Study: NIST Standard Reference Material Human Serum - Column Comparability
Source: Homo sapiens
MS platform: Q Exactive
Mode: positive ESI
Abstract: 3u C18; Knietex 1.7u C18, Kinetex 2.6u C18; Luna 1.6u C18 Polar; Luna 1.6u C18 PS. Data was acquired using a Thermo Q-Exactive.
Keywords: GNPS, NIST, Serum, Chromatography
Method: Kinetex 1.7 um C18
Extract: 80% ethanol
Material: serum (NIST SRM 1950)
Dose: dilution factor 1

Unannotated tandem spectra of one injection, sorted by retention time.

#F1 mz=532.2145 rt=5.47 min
main peaks, >25%	445.1560, 190.9530, 172.9427, 213.9691, 195.9586, 427.1453
other peaks, <25%	486.1832, 154.9316, 446.1585, 347.1883, 258.2294, 365.2009, 257.2263, 409.1342

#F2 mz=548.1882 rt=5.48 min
main peaks, >25%	211.9309, 113.9636, 131.9742, 414.3000, 345.1514, 234.9468, 154.9903, 443.1169
other peaks, <25%	415.3051, 229.9422, 363.1617, 425.1084, 172.9774, 193.9199

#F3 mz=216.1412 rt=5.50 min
main peaks, >25%	216.1415
other peaks, <25%	151.9371, 92.0525, 176.1468, 157.0260, 133.9268, 194.8075, 171.9770, 60.9123

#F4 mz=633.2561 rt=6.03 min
main peaks, >25%	299.1385
other peaks, <25%	633.2515, 429.1654, 255.1127, 300.1438, 301.1174, 427.1547, 190.0862, 239.1178, 327.1308, 227.1191, 150.0023, 108.9521, 67.8840

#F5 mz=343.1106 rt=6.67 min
main peaks, >25%	215.0518, 279.0671
other peaks, <25%	241.0418, 235.0779, 247.0408, 233.0634, 320.0922, 189.0362, 117.0700, 264.0677, 231.0466, 179.0157, 191.0151, 161.1323

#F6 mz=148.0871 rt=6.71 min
main peaks, >25%	123.9644, 148.0864
other peaks, <25%	64.9276, 124.0149, 124.9678, 84.0444, 105.9540, 81.0448, 142.0256, 102.0546, 88.9526, 105.0330, 125.9612, 130.0498

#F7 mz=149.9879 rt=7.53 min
main peaks, >25%	87.0042, 113.9637
other peaks, <25%	131.9743, 67.9352, 96.0093, 86.0065, 126.9720, 144.9827, 140.9512, 77.9988, 128.0192, 109.0762, 129.9790, 110.0200

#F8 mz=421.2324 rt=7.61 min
main peaks, >25%	421.2327, 146.9818, 321.1436
other peaks, <25%	221.0546, 203.0439, 86.0964, 184.0734, 399.7965, 81.0699, 256.0017, 411.2850, 101.8682, 402.2101, 225.1226

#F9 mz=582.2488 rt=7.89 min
main peaks, >25%	213.9562, 269.9821, 536.2440
other peaks, <25%	195.9460, 226.9406, 231.9663, 480.2152, 104.1069, 341.3067, 251.9725, 184.0737, 271.9376, 493.2038, 365.1723

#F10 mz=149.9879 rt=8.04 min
main peaks, >25%	87.0041, 113.9637
other peaks, <25%	131.9741, 86.0064, 96.0093, 126.9719, 67.9352, 144.9825, 140.9513, 110.0198, 77.9988, 109.0759, 128.0195, 110.0839

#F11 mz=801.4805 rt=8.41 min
main peaks, >25%	184.0735
other peaks, <25%	264.2676, 86.0966, 519.2659, 256.0034, 460.1917, 104.1067, 537.2719, 481.6764, 560.7981, 506.2720, 275.8045, 280.0119, 148.0731

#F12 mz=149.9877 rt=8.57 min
main peaks, >25%	87.0041, 113.9637
other peaks, <25%	131.9742, 96.0093, 86.0064, 67.9352, 126.9719, 110.0201, 144.9824, 140.9510, 77.9987, 111.9682, 109.0759, 110.0840

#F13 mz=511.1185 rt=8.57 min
main peaks, >25%	447.0761, 465.0862, 391.0859
other peaks, <25%	429.0642, 448.0808, 104.1070, 319.1566, 226.8943, 95.0856, 301.1439, 333.1501, 81.0699, 370.3393, 446.0842

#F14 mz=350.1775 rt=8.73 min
main peaks, >25%	327.1613, 309.1503, 307.1348
other peaks, <25%	325.1452, 305.1184, 328.1650, 310.1539, 350.1759, 184.0733, 308.1378, 341.2069, 262.2533, 72.9374, 151.0208

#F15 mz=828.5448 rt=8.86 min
main peaks, >25%	184.0733, 86.0964
other peaks, <25%	146.9817, 645.4832, 124.9997, 403.1711, 688.8964

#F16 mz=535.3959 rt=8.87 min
main peaks, >25%	339.2505, 535.3951
other peaks, <25%	359.1682, 219.1351, 340.2539, 104.1070, 499.3775, 95.0855, 311.2172, 184.0726, 86.0962, 67.0547, 81.0699, 83.0858

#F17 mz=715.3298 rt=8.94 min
main peaks, >25%	335.1663, 333.1505
other peaks, <25%	715.3312, 336.1700, 331.1338, 184.0733, 351.1613, 353.1775, 255.0672, 283.1136, 237.0572, 376.1928

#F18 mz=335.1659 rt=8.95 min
main peaks, >25%	335.1663
other peaks, <25%	333.1508, 331.1339, 255.0673, 283.1124, 281.0989, 90.9474, 285.1300, 329.1198, 151.0208, 203.0510, 215.0523, 243.0688, 81.0702

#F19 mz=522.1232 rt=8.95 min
main peaks, >25%	335.1664
other peaks, <25%	333.1503, 499.1069, 184.0730, 104.1069, 336.1683, 481.0976, 331.1356, 353.1781, 376.1946, 81.0701, 500.1080

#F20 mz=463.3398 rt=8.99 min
main peaks, >25%	183.0993
other peaks, <25%	463.3399, 184.0738, 239.1611, 303.2296, 86.0968, 247.1688, 412.2908, 211.1295, 133.8467, 164.0180, 110.0542, 57.0702, 118.1560

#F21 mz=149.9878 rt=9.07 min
main peaks, >25%	87.0041, 113.9636
other peaks, <25%	131.9742, 96.0093, 86.0064, 110.0199, 67.9352, 126.9718, 144.9827, 77.9988, 140.9513, 111.9683, 109.0761, 110.0839

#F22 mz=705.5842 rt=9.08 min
main peaks, >25%	184.0733
other peaks, <25%	86.0966, 185.0767, 124.9998

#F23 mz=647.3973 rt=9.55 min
main peaks, >25%	184.0733, 647.3982, 351.1622
other peaks, <25%	333.1506, 86.0966, 445.2757, 335.1647, 349.1473, 629.3817, 369.1726, 473.2736, 94.0703, 164.1141, 65.9608

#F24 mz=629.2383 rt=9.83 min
main peaks, >25%	331.1026, 343.1025
other peaks, <25%	91.0573, 355.0696, 299.1387, 285.0095, 332.1069, 299.0633, 359.0284, 223.0637, 295.2272, 371.1049, 221.7812, 167.0549

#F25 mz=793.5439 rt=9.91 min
main peaks, >25%	184.0732
other peaks, <25%	86.0965, 146.9817, 542.4889, 185.0766, 124.9995, 666.4852, 725.5545, 60.0812, 104.1071

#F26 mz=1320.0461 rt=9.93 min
main peaks, >25%	542.4901, 725.5570, 146.9819, 86.0966, 666.4836
other peaks, <25%	543.4871, 726.5598, 184.0733, 854.7963, 667.4921, 266.1540, 194.8928, 497.6740, 104.1071

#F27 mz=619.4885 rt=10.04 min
main peaks, >25%	619.4925, 339.2502
other peaks, <25%	340.2549, 337.2346, 338.2392, 358.9556, 455.2579, 74.0468

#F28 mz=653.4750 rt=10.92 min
main peaks, >25%	653.4755, 317.2080
other peaks, <25%	487.7544, 109.0053, 447.4889

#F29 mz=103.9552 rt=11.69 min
main peaks, >25%	62.9294, 60.0811
other peaks, <25%	99.1109, 70.9077, 54.0104

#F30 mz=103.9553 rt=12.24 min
main peaks, >25%	62.9294
other peaks, <25%	60.0812, 60.0769

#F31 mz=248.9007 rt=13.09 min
main peaks, >25%	224.9273, 226.9230, 84.9598, 192.9109
other peaks, <25%	210.9211, 226.9543, 225.8856, 225.9144, 113.9637, 203.9385, 159.9693, 248.9010, 198.9283, 131.9743

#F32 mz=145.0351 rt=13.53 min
main peaks, >25%	84.9597, 122.0191, 121.9660, 102.9702
other peaks, <25%	120.9807, 62.9294, 97.0075, 103.9556, 56.9652, 99.0439, 138.9912, 85.9631, 126.9721

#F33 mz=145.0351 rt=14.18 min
main peaks, >25%	84.9597, 122.0191, 121.9660, 102.9702
other peaks, <25%	120.9807, 62.9294, 97.0075, 56.9652, 103.9555, 99.0439, 85.9630, 138.9914
